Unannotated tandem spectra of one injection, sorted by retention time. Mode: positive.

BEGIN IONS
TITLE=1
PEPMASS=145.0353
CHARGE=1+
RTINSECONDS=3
84.9599 11
97.0076 6
104.0087 6
121.9663 15
122.0193 100
126.9558 4
END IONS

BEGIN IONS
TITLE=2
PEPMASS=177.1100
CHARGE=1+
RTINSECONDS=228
50.9115 5
89.9145 6
115.1161 7
135.0669 9
135.0919 9
136.0867 11
138.1458 8
177.1140 100
END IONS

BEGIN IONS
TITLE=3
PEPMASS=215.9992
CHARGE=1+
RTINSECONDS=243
63.9488 4
78.9593 4
87.9772 100
173.9889 59
END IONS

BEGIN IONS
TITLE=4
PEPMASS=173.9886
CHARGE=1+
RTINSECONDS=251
87.9770 34
118.9679 31
132.0811 100
148.0137 19
159.1037 23
END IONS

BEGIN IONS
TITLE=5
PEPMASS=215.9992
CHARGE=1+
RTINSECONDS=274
53.9956 3
71.8825 4
74.0965 4
87.9771 100
153.1735 3
160.0866 4
173.9886 36
END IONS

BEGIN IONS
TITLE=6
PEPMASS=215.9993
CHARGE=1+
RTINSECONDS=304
87.9771 100
173.9886 37
END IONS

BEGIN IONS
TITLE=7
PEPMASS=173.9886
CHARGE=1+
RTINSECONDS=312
87.9773 24
129.1235 18
132.0808 100
136.8347 20
145.0889 16
159.1038 18
END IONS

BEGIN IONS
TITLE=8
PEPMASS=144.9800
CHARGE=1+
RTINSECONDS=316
62.9295 18
103.9556 14
121.9662 100
144.9822 5
END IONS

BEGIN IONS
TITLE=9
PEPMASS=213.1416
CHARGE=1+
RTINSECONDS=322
83.0857 10
129.0478 17
145.0429 26
159.1061 8
159.8797 8
195.1314 15
213.1417 100
END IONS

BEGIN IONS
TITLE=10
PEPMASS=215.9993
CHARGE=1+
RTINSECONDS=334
50.0133 4
77.0976 3
87.9771 100
173.9888 50
END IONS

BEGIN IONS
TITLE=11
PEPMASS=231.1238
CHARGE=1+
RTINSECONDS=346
58.0656 54
107.0613 5
148.0874 31
149.0708 30
149.0818 12
150.8818 5
188.1187 6
189.1139 25
190.0975 24
195.9303 5
231.1217 100
END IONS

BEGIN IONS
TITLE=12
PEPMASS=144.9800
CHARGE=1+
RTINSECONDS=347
62.9295 19
103.9556 19
121.9662 100
144.9822 4
END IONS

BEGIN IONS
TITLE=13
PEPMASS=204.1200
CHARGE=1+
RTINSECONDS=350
72.9376 6
90.9769 5
112.9668 8
113.9638 100
121.0766 5
122.0714 41
131.9743 28
136.0869 4
146.0713 7
154.9903 7
162.1026 14
163.0864 4
163.0985 26
163.1236 3
186.1022 8
187.0984 19
END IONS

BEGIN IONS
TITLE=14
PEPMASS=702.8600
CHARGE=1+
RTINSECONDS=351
90.9767 60
158.9642 63
184.0734 10
226.9518 100
294.9390 4
362.9261 17
END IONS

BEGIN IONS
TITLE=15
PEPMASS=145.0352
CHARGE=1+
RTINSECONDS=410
55.9350 4
62.9295 6
84.9598 12
97.0078 6
103.9556 6
104.0087 4
118.9674 4
121.9662 43
122.0193 100
126.9556 6
END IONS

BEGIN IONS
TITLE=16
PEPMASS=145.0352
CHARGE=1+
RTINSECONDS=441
84.9597 12
97.0077 6
104.0085 5
121.9662 12
122.0192 100
END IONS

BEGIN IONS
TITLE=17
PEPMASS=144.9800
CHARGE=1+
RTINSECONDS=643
62.9295 18
103.9556 13
121.9663 100
144.9822 5
END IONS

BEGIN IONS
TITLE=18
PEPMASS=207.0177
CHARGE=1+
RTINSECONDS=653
115.9641 100
133.9747 21
156.9908 4
165.9903 6
184.0017 12
END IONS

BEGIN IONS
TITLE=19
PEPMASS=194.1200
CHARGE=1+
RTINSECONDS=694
55.0281 4
58.0657 22
92.0570 6
102.9204 5
127.8535 5
135.0443 60
152.0823 6
153.0773 8
154.0381 5
165.0541 5
194.1168 100
END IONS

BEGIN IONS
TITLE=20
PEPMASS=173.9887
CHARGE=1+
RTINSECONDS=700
67.0244 14
118.0653 20
118.9677 29
132.0810 100
END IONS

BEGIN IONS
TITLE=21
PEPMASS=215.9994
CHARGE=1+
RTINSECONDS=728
70.0906 4
87.9770 100
165.0480 4
173.9884 46
187.8223 4
END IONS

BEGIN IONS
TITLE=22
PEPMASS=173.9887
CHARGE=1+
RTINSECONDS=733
56.0329 14
87.9769 33
132.0809 100
171.0440 19
END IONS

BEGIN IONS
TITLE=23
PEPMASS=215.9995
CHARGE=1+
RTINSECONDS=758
87.9772 100
134.0719 4
173.9892 54
197.1688 4
END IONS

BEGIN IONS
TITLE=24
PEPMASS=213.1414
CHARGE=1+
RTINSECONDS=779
93.0368 5
115.9518 6
129.0481 13
145.0430 31
195.1319 12
209.0120 6
213.1421 100
END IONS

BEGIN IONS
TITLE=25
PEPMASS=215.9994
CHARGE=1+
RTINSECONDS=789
87.9771 100
173.9891 31
END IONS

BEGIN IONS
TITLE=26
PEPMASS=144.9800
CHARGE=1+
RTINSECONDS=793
62.9295 19
103.9557 13
121.9663 100
144.9824 6
END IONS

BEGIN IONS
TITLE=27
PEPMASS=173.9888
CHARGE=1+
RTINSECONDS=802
100.1119 22
132.0809 100
133.0758 23
END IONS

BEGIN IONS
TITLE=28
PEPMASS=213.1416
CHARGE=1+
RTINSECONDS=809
124.0069 7
129.0482 10
145.0431 31
179.1004 7
195.1315 14
213.1420 100
END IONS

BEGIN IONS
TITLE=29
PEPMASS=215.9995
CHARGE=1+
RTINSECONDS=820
87.9771 100
173.9889 39
END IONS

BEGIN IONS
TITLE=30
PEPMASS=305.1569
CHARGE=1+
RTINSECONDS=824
50.0237 3
51.0791 3
87.9772 60
91.0542 8
120.8673 4
136.0176 4
152.9650 18
195.9700 6
212.2375 6
305.1569 100
END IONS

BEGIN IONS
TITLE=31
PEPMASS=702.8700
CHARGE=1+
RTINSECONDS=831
90.9768 49
158.9644 54
226.9520 100
294.9399 4
362.9272 11
509.3932 3
END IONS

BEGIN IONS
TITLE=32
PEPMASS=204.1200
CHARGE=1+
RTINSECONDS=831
72.9375 5
112.9668 6
113.9639 100
122.0714 20
131.9744 27
146.0712 6
154.9904 7
162.1028 6
163.0982 12
186.1027 3
187.0984 8
END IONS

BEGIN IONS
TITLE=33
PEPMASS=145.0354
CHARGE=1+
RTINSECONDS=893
62.9296 7
84.9600 11
97.0077 7
103.9558 4
104.0089 4
118.9676 4
121.9663 27
122.0194 100
126.9557 7
145.0352 3
END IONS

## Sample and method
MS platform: Q Exactive
Study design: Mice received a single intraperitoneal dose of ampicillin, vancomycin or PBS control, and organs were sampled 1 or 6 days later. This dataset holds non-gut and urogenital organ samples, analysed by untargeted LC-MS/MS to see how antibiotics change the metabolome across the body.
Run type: blank
Data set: ABX 3D Mouse Plates 22-28
Repository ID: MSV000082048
